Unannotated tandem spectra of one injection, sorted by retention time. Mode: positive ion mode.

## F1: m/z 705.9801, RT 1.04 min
mass	Abundance
221.939	8
329.952	10
499.229	8
518.014	8
540.010	10
555.768	8
583.012	8
590.827	12
602.025	56
603.022	31
631.968	10
640.961	8
643.999	28
645.009	25
660.030	9
683.987	8
685.961	13
705.985	100

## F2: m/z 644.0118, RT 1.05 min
mass	Abundance
370.849	7
375.936	10
393.927	8
393.980	7
469.928	7
490.808	8
518.005	7
522.007	10
540.006	8
562.009	8
581.924	8
582.013	13
584.020	9
601.932	8
602.015	19
603.043	11
641.447	7
644.009	100

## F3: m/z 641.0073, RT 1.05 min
mass	Abundance
286.925	7
358.809	6
446.784	10
476.129	8
499.714	6
500.013	10
502.019	5
519.967	6
541.019	10
579.070	8
602.030	100
602.979	7
603.031	22
603.132	14
618.971	8
621.969	13
622.032	11
641.008	28

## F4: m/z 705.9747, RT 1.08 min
mass	Abundance
403.809	12
455.984	17
495.673	12
579.894	20
581.830	14
581.896	12
582.008	24
602.018	56
602.078	12
603.055	12
622.029	13
643.999	89
645.004	19
659.986	14
677.997	12
685.956	15
689.947	13
705.979	100

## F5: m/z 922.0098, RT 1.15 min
mass	Abundance
299.050	14
301.136	16
303.833	12
426.151	10
644.000	8
658.714	10
695.963	12
710.364	6
735.995	10
746.583	11
758.014	11
808.911	9
900.255	7
922.019	100

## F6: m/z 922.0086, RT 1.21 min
mass	Abundance
221.937	8
250.870	11
265.077	13
301.140	9
302.076	11
459.110	7
478.261	8
512.936	13
602.005	12
614.113	7
622.043	8
622.939	7
644.035	35
678.005	11
734.266	7
750.662	15
790.098	7
922.006	100

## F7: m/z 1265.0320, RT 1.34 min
mass	Abundance
458.813	10
461.742	8
546.556	9
579.737	8
581.669	9
632.046	12
641.033	11
644.005	100
644.117	16
693.002	9
696.946	11
838.860	10
850.859	15
874.623	8
889.560	8
961.835	9
966.681	8
1063.095	14

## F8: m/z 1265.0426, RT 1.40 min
mass	Abundance
222.954	9
301.057	8
455.682	12
468.090	8
516.659	6
554.848	7
576.760	10
584.766	6
610.771	5
622.005	9
644.010	100
645.005	15
645.081	6
646.805	6
909.234	9
927.840	7
949.974	8
1217.604	6

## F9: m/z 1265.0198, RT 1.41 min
mass	Abundance
366.710	11
470.758	10
480.741	12
543.754	11
594.018	16
622.039	12
624.060	13
643.956	17
644.014	100
645.011	23
645.050	9
680.999	12
885.328	8
1005.681	10
1041.589	8
1086.938	13
1112.252	9
1208.074	8

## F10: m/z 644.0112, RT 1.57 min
mass	Abundance
194.120	13
234.802	13
321.006	17
464.804	13
475.994	12
494.706	13
500.016	10
528.794	14
540.005	23
558.043	10
563.083	11
582.005	13
602.025	55
602.963	11
603.010	14
637.971	13
640.984	16
644.013	100

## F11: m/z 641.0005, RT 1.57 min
mass	Abundance
236.054	15
309.014	13
350.848	10
411.050	6
476.998	11
518.015	7
522.163	6
538.009	9
540.005	15
541.998	11
562.018	14
582.009	11
601.901	6
601.936	11
602.023	100
603.017	18
620.986	13
641.005	35

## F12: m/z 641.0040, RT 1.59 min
mass	Abundance
247.969	10
280.985	17
382.930	11
397.970	11
455.990	15
498.013	12
500.660	9
517.992	17
518.071	16
540.006	15
540.052	10
581.950	11
582.018	9
602.025	100
602.155	13
603.021	41
630.945	12
641.006	42

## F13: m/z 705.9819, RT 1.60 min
mass	Abundance
306.756	8
491.920	9
522.008	10
571.961	8
581.990	8
602.019	32
602.072	9
603.021	20
622.039	7
622.871	7
637.978	7
644.008	47
645.030	10
659.986	18
685.944	9
685.990	12
703.938	7
705.990	100

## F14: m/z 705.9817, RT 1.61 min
mass	Abundance
415.973	8
457.962	10
492.710	10
538.070	11
556.945	8
582.023	13
583.003	11
597.976	8
602.020	43
602.073	11
621.983	8
622.086	8
640.986	8
643.925	9
644.007	53
685.953	15
686.050	7
705.982	100

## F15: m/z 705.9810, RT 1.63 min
mass	Abundance
327.956	15
332.959	13
340.922	18
373.967	11
393.964	13
519.024	13
527.742	12
582.024	31
601.947	11
602.028	82
637.976	10
640.954	12
643.999	69
645.010	20
645.974	12
685.977	39
698.020	12
705.987	100

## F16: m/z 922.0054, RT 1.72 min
mass	Abundance
164.921	11
196.864	9
292.847	16
301.136	8
338.893	13
413.266	12
496.811	12
517.840	13
541.720	7
605.676	7
622.062	7
645.705	9
677.998	7
678.541	10
696.948	6
726.465	11
890.178	10
922.005	100

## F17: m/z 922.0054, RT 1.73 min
mass	Abundance
214.916	11
301.049	15
301.081	9
301.136	32
305.217	10
308.786	12
444.902	11
474.813	12
496.347	13
578.781	9
608.768	10
613.775	10
622.046	14
623.056	10
705.996	16
731.928	19
792.015	9
922.007	100

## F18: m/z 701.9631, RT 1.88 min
mass	Abundance
351.717	9
393.902	13
426.110	10
475.999	10
517.999	16
530.842	7
549.019	7
556.733	9
562.022	11
569.961	13
602.017	22
602.088	6
602.126	6
605.191	17
644.013	100
645.095	17
658.000	11
685.980	8

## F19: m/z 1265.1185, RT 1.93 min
mass	Abundance
350.901	9
552.586	14
552.750	11
583.753	9
584.058	7
605.029	9
608.650	12
643.971	21
644.031	100
644.989	9
645.050	29
690.057	8
871.868	14
889.986	7
899.906	8
927.053	14
1034.570	7
1167.823	7

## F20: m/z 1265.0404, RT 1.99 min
mass	Abundance
175.026	9
176.067	17
408.776	7
462.841	12
579.723	7
591.734	5
622.031	11
631.707	9
643.903	7
644.013	100
644.922	10
644.972	7
645.021	26
1001.883	7
1168.821	7

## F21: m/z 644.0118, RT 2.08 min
mass	Abundance
255.180	6
333.040	7
392.814	7
455.990	15
476.964	7
501.985	7
518.021	6
541.999	8
559.958	7
562.021	15
602.024	52
603.033	13
618.506	6
637.961	10
638.011	13
639.982	14
641.051	7
644.017	100

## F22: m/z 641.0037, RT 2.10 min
mass	Abundance
170.977	4
369.023	5
393.982	5
394.990	3
479.993	4
486.750	3
512.794	4
540.004	4
540.932	9
562.007	8
574.996	4
582.016	4
601.911	3
602.024	100
603.040	7
604.053	5
621.012	5
641.000	18

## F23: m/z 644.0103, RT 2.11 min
mass	Abundance
157.028	10
310.021	8
333.961	11
371.968	11
372.977	9
416.949	9
476.098	10
517.173	8
518.000	10
537.980	9
538.024	11
540.012	12
541.088	10
602.026	72
603.024	10
619.967	11
624.024	11
644.010	100

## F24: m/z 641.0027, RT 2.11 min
mass	Abundance
218.964	6
246.989	6
393.966	6
394.300	6
422.322	7
432.842	10
436.832	5
460.860	6
485.824	6
517.998	8
541.934	6
561.998	9
579.078	6
582.015	8
602.021	100
603.030	33
619.965	6
641.007	16

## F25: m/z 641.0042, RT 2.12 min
mass	Abundance
167.939	6
218.882	5
266.849	4
320.137	9
331.956	5
455.984	12
459.697	5
470.775	4
499.986	5
502.977	4
518.000	4
542.010	5
583.185	5
587.205	4
602.022	100
603.027	28
619.703	5
641.007	8

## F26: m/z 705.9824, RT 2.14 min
mass	Abundance
303.906	12
318.002	8
343.048	10
428.970	9
457.011	10
513.747	8
535.923	10
555.847	11
582.014	23
601.973	10
602.031	27
603.022	10
622.035	15
644.014	72
645.021	12
660.005	8
685.971	14
705.980	100

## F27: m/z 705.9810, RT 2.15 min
mass	Abundance
322.899	16
379.960	9
438.949	10
491.916	15
500.012	14
513.919	11
524.769	11
582.018	13
602.020	53
603.106	14
622.031	15
644.014	62
645.026	14
646.024	11
665.959	9
685.968	24
686.976	8
705.989	100

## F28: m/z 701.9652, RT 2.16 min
mass	Abundance
313.211	18
335.070	11
384.789	12
408.765	10
413.264	10
429.764	10
459.988	11
490.002	14
537.143	16
540.012	10
564.661	11
602.026	43
622.027	12
643.886	10
644.008	100
645.004	14
659.961	14
680.975	11

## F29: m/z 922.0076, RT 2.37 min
mass	Abundance
198.961	10
239.880	15
298.991	15
338.996	11
381.117	10
480.989	13
608.868	10
643.950	11
677.970	11
679.972	14
686.552	13
702.212	10
765.030	10
813.957	13
873.852	13
877.242	10
917.201	15
922.005	100

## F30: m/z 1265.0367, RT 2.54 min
mass	Abundance
158.970	10
468.822	6
543.845	6
548.685	9
622.055	5
637.697	6
641.530	7
644.007	100
644.969	6
645.022	17
807.132	7
870.445	11
890.912	12
972.041	5
1005.873	7
1139.228	5
1147.381	6
1176.542	7

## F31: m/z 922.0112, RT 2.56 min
mass	Abundance
162.923	8
303.058	11
445.905	8
451.084	13
486.806	5
497.969	7
591.586	11
640.546	5
643.948	7
644.009	9
713.950	7
715.977	8
780.868	10
787.915	14
790.020	9
808.694	7
921.999	100

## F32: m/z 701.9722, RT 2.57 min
mass	Abundance
280.814	12
371.982	11
438.863	13
482.898	15
490.776	16
518.747	10
534.897	13
537.939	17
540.036	10
555.936	7
565.962	10
566.984	7
582.000	9
582.026	12
602.018	71
606.023	7
644.009	100
645.008	20

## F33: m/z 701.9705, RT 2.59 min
mass	Abundance
204.108	13
240.038	10
356.869	10
395.158	10
449.925	11
532.937	10
533.858	10
562.911	9
581.998	9
584.603	11
597.874	10
602.029	10
602.758	10
622.018	13
639.977	12
644.008	100
659.974	17
677.984	9

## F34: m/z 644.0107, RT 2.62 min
mass	Abundance
142.942	5
310.989	7
346.353	5
371.986	7
383.808	6
493.880	6
518.003	5
539.999	8
541.014	5
542.001	7
562.008	6
577.951	5
601.934	5
602.023	100
603.022	11
617.961	6
639.948	6
644.011	83

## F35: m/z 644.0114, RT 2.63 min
mass	Abundance
286.771	9
360.804	9
392.980	11
446.982	13
450.831	9
455.981	9
456.995	9
477.988	9
517.911	8
518.024	12
542.000	12
562.015	24
602.027	83
603.009	23
617.979	13
619.978	10
622.049	10
644.016	100

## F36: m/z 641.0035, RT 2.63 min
mass	Abundance
186.971	5
330.997	6
418.837	6
456.001	9
458.756	4
499.998	4
512.885	4
518.012	9
538.009	4
553.563	5
562.992	4
582.021	4
585.755	5
602.023	100
602.086	6
603.039	6
604.039	7
641.002	22

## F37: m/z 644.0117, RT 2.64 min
mass	Abundance
308.986	8
309.976	7
320.038	8
330.983	7
351.955	8
379.178	8
395.962	8
435.987	7
436.013	7
582.030	8
602.024	63
603.032	14
630.997	8
637.963	7
639.977	9
640.009	13
641.508	17
644.009	100

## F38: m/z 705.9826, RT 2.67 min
mass	Abundance
416.986	15
442.785	15
455.983	8
495.123	18
499.157	13
540.733	9
582.006	36
602.024	60
602.074	11
603.035	16
604.030	9
622.031	23
639.970	13
644.018	53
664.415	9
680.969	10
702.989	10
705.980	100

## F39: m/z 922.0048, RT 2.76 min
mass	Abundance
231.946	7
272.123	6
301.135	6
303.136	7
336.979	9
364.842	7
495.973	6
524.417	8
583.014	5
622.028	11
624.771	8
666.857	6
695.950	7
767.014	6
799.124	5
805.137	7
888.166	6
922.014	100

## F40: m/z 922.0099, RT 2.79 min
mass	Abundance
187.138	5
470.896	7
489.908	13
552.556	13
558.922	9
582.731	7
602.035	10
644.021	15
698.023	9
715.958	5
821.565	8
830.731	6
880.960	8
913.939	5
922.011	100

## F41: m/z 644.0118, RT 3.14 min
mass	Abundance
268.928	11
269.969	15
289.973	9
296.928	11
329.958	19
330.948	9
362.775	10
465.900	10
502.989	11
518.023	8
521.970	10
562.973	10
582.027	9
599.941	9
602.023	100
637.961	14
639.975	16
644.016	54

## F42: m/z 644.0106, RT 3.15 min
mass	Abundance
245.906	10
259.966	13
270.005	10
289.937	12
309.947	9
311.955	9
348.180	9
352.975	9
393.305	9
400.050	10
439.813	8
455.049	8
455.988	15
602.022	100
619.968	18
620.927	12
622.025	9
644.013	79

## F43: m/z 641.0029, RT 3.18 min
mass	Abundance
269.990	4
298.982	3
320.998	6
455.972	6
492.982	5
538.028	4
540.006	7
540.108	3
545.260	3
563.037	3
582.027	8
602.025	100
603.030	22
604.031	4
617.962	4
619.966	3
630.993	4
639.266	4

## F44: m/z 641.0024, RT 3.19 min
mass	Abundance
309.986	5
310.981	5
319.040	6
353.883	7
446.096	5
458.816	4
473.256	5
518.004	6
538.008	8
540.015	6
541.017	7
562.015	7
582.033	5
602.027	100
603.029	19
619.951	6
622.012	7
641.000	17

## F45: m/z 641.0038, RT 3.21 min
mass	Abundance
255.138	5
288.926	6
312.052	6
320.001	5
361.878	5
447.769	4
489.084	6
489.128	5
503.230	5
539.995	8
543.996	5
562.011	6
582.021	7
601.786	7
601.916	5
602.025	100
603.022	13
640.996	12

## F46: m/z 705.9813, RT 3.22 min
mass	Abundance
140.085	11
219.099	10
380.831	13
383.718	10
481.205	15
497.948	12
584.020	9
600.917	10
602.012	15
602.060	24
603.026	10
644.008	100
645.038	13
665.963	9
667.946	12
685.863	8
687.063	9
705.986	67

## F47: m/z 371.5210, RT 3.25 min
mass	Abundance
109.105	61
167.938	55
204.994	53
228.937	53
243.935	43
267.996	66
270.984	84
271.022	54
271.931	52
278.938	48
280.986	48
282.167	49
313.941	46
319.982	45
327.082	46
333.955	100
353.957	76
354.947	43

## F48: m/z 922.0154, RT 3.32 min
mass	Abundance
242.913	14
272.850	12
319.099	26
362.921	10
403.739	14
419.045	14
436.686	14
464.861	10
598.278	19
624.036	12
627.846	15
631.516	12
644.023	17
678.059	11
696.956	17
727.920	11
754.865	17
922.006	100

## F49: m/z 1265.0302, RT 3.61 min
mass	Abundance
455.226	10
535.951	9
556.819	8
574.675	8
627.305	13
644.002	100
644.093	7
651.363	9
692.078	7
749.738	12
846.832	8
855.901	7
885.267	8
1043.926	12
1082.603	13
1124.799	7
1146.674	11
1210.054	7

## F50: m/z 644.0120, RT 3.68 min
mass	Abundance
206.969	12
290.984	12
375.955	14
393.975	19
435.981	13
447.079	10
455.992	11
473.043	10
498.786	10
518.005	10
582.022	13
601.317	12
601.966	12
602.020	100
603.024	18
622.047	10
637.978	11
644.004	66

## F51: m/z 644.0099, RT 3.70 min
mass	Abundance
316.948	12
358.873	9
373.954	10
393.966	9
416.806	12
455.985	9
456.957	10
470.996	9
496.012	9
562.005	9
582.015	10
599.959	13
601.974	14
602.030	100
603.033	12
637.958	14
637.999	19
644.012	81

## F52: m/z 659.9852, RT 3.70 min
mass	Abundance
271.151	9
271.911	11
304.975	10
320.033	11
356.104	9
360.796	9
450.939	8
474.909	16
512.963	8
518.000	9
540.006	15
556.692	12
582.011	11
602.017	100
602.329	8
603.028	21
640.968	16
659.987	10

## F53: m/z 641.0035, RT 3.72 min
mass	Abundance
250.062	6
289.027	6
300.977	5
313.150	6
319.991	7
435.993	7
455.899	5
514.357	8
517.999	15
521.167	6
538.017	6
540.984	9
543.013	5
582.027	22
583.006	6
602.022	100
603.032	10
640.995	15

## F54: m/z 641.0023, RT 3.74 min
mass	Abundance
199.142	6
284.923	7
359.246	5
417.183	5
442.868	5
455.993	9
456.995	7
498.906	5
519.994	12
540.011	6
582.007	8
601.176	7
602.033	100
603.014	21
604.092	6
622.044	7
637.966	9
641.003	24

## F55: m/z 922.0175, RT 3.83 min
mass	Abundance
300.062	15
302.254	6
318.054	10
389.999	10
390.307	12
427.117	6
490.844	16
495.231	8
548.693	9
604.028	12
622.043	9
645.924	7
677.971	9
698.010	11
701.176	6
713.005	7
713.948	9
922.015	100

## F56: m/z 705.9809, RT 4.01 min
mass	Abundance
104.105	11
179.912	15
230.907	17
346.744	13
439.077	15
516.955	13
517.000	11
531.955	17
577.789	13
583.026	18
602.029	48
622.014	11
644.002	100
645.009	23
665.966	19
669.352	12
686.969	14
705.974	30

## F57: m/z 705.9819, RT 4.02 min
mass	Abundance
140.065	18
201.013	19
240.958	11
250.904	14
295.191	19
357.029	17
428.777	11
496.855	12
531.876	13
582.017	16
602.032	18
622.031	29
640.971	11
644.010	100
645.102	14
658.587	13
679.973	11
705.981	17

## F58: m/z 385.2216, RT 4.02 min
mass	Abundance
157.007	11
201.957	7
212.939	9
238.904	6
340.258	6
342.221	8
377.022	11
385.220	100

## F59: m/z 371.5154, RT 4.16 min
mass	Abundance
123.043	38
259.979	38
260.031	56
270.967	44
279.980	49
280.981	100
290.985	89
291.050	33
291.108	41
293.980	39
298.999	56
311.108	40
312.996	43
314.925	33
319.013	54
319.985	37
338.284	51
338.993	39

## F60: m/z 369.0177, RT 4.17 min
mass	Abundance
128.064	64
199.959	64
251.032	69
268.145	66
279.991	66
280.977	62
284.296	47
292.723	60
310.987	100
323.233	40
333.246	66
336.949	47
354.019	49
355.957	52

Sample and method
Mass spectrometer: maXis
Method: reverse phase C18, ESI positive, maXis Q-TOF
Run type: blank
Data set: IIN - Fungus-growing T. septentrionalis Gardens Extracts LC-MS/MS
